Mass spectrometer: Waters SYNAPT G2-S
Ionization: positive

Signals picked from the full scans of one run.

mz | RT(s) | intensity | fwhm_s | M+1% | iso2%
357.8412 | 297 | 4.8e2 | 48 | - | -
287.9193 | 297 | 3.5e2 | 68 | - | -
749.7141 | 297 | 3.1e2 | 23 | - | -
230.8893 | 297 | 2.5e2 | 56 | - | -
803.7138 | 301 | 2.3e3 | 13 | - | -
130.9664 | 301 | 2.3e3 | 290 | - | -
804.3784 | 301 | 1.9e3 | 16 | - | -
405.2434 | 301 | 1.5e3 | 40 | - | -
223.9061 | 301 | 8.6e2 | 129 | - | -
188.9368 | 301 | 6.9e2 | 59 | - | -
229.1384 | 301 | 4.3e2 | 56 | - | -
169.9320 | 301 | 2.8e2 | 64 | - | -
109.9696 | 301 | 2.8e2 | 44 | - | -
173.9610 | 301 | 2.5e2 | 36 | - | -
149.0231 | 301 | 2.3e2 | 48 | - | -
193.9466 | 301 | 1.9e2 | 33 | - | -
229.1405 | 305 | 1.6e3 | 28 | - | -
141.9586 | 305 | 1.3e3 | 286 | - | -
523.3046 | 305 | 7.1e2 | 44 | - | -
193.9164 | 305 | 5.3e2 | 144 | - | -
239.0864 | 305 | 3.9e2 | 40 | - | -
214.9180 | 305 | 3.9e2 | 51 | - | -
288.9174 | 305 | 3.6e2 | 40 | - | -
270.8914 | 305 | 3.3e2 | 20 | - | -
100.5097 | 305 | 2.6e2 | 69 | - | -
367.8261 | 305 | 2.1e2 | 41 | - | -
209.9415 | 309 | 7.1e2 | 25 | - | -
161.0958 | 309 | 6.2e2 | 16 | - | -
150.9143 | 309 | 6.0e2 | 169 | - | -
133.0642 | 309 | 3.6e2 | 64 | - | -
282.2199 | 309 | 3.3e2 | 48 | - | -
830.2373 | 309 | 2.9e2 | 76 | - | -
234.8617 | 309 | 2.4e2 | 44 | - | -
267.1336 | 309 | 1.6e2 | 33 | - | -
181.9319 | 314 | 1.2e3 | 68 | - | -
523.3093 | 314 | 1.0e3 | 20 | - | -
242.8899 | 314 | 4.1e2 | 61 | - | -
243.8829 | 314 | 3.4e2 | 56 | - | -
182.0569 | 314 | 3.4e2 | 20 | - | -
213.1091 | 314 | 2.8e2 | 40 | - | -
149.9279 | 314 | 2.3e2 | 23 | - | -
727.8713 | 314 | 2.2e2 | 23 | - | -
208.9431 | 317 | 2.8e3 | 80 | - | -
691.5859 | 317 | 7.8e2 | 23 | - | -
307.8595 | 317 | 6.0e2 | 56 | - | -
215.8891 | 317 | 5.2e2 | 56 | - | -
250.9524 | 317 | 4.3e2 | 44 | - | -
273.1659 | 317 | 3.5e2 | 36 | - | -
199.1807 | 317 | 3.1e2 | 31 | - | -
290.8573 | 321 | 1.8e3 | 193 | 22 | -
691.3348 | 321 | 1.5e3 | 12 | - | -
782.7754 | 321 | 4.9e2 | 20 | - | -
251.8974 | 321 | 3.9e2 | 23 | - | -
331.8825 | 321 | 3.7e2 | 53 | - | -
108.9615 | 321 | 3.1e2 | 56 | - | -
357.8363 | 321 | 2.7e2 | 15 | - | -
385.8372 | 321 | 2.6e2 | 61 | - | -
251.9067 | 321 | 2.1e2 | 28 | - | -
308.8660 | 325 | 3.6e2 | 25 | - | -
237.9393 | 325 | 3.0e2 | 20 | - | -
197.9081 | 325 | 3.0e2 | 51 | - | -
152.9222 | 325 | 2.5e2 | 56 | - | -
165.9220 | 325 | 2.5e2 | 44 | - | -
117.9595 | 329 | 1.1e3 | 61 | - | -
196.9119 | 329 | 1.0e3 | 152 | - | -
227.8816 | 329 | 6.2e2 | 23 | - | -
101.9398 | 329 | 4.9e2 | 79 | - | -
137.9638 | 329 | 4.7e2 | 20 | - | -
275.8874 | 329 | 3.0e2 | 23 | - | -
245.8934 | 333 | 3.0e3 | 80 | - | -
167.9169 | 333 | 2.5e3 | 275 | - | -
149.9064 | 333 | 7.4e2 | 64 | - | -
171.1488 | 333 | 7.2e2 | 16 | - | -
191.9317 | 333 | 5.7e2 | 48 | - | -
381.0776 | 333 | 3.4e2 | 36 | - | -
823.4306 | 337 | 9.0e2 | 20 | - | -
233.0777 | 342 | 3.8e3 | 12 | - | -
331.2081 | 345 | 1.6e3 | 12 | - | -
777.3628 | 426 | 3.7e3 | 38 | - | -
213.1453 | 431 | 2.9e3 | 26 | - | -
823.0688 | 431 | 2.6e3 | 26 | - | -
118.0863 | 431 | 1.9e3 | 62 | - | -
849.3843 | 431 | 1.6e3 | 29 | - | -
842.1791 | 434 | 1.9e3 | 26 | - | -
538.2773 | 447 | 4.2e3 | 17 | - | -
480.2753 | 447 | 4.0e3 | 17 | - | -
117.9595 | 451 | 1.5e3 | 42 | - | -
747.9592 | 464 | 4.0e3 | 25 | - | -
614.1774 | 464 | 1.9e3 | 16 | - | -
843.5136 | 467 | 1.2e3 | 24 | - | -
217.1041 | 467 | 1.0e3 | 29 | - | -
100.9570 | 472 | 3.5e3 | 92 | - | -
115.9642 | 472 | 2.8e3 | 76 | - | -
605.8919 | 476 | 4.0e3 | 29 | - | -
627.9049 | 476 | 3.7e3 | 26 | - | -
597.3777 | 476 | 3.0e3 | 17 | - | -
570.3435 | 481 | 2.8e3 | 22 | - | -
574.6676 | 481 | 2.4e3 | 33 | - | -
669.3972 | 493 | 4.0e3 | 30 | - | -
737.7976 | 626 | 4.0e3 | 34 | - | -
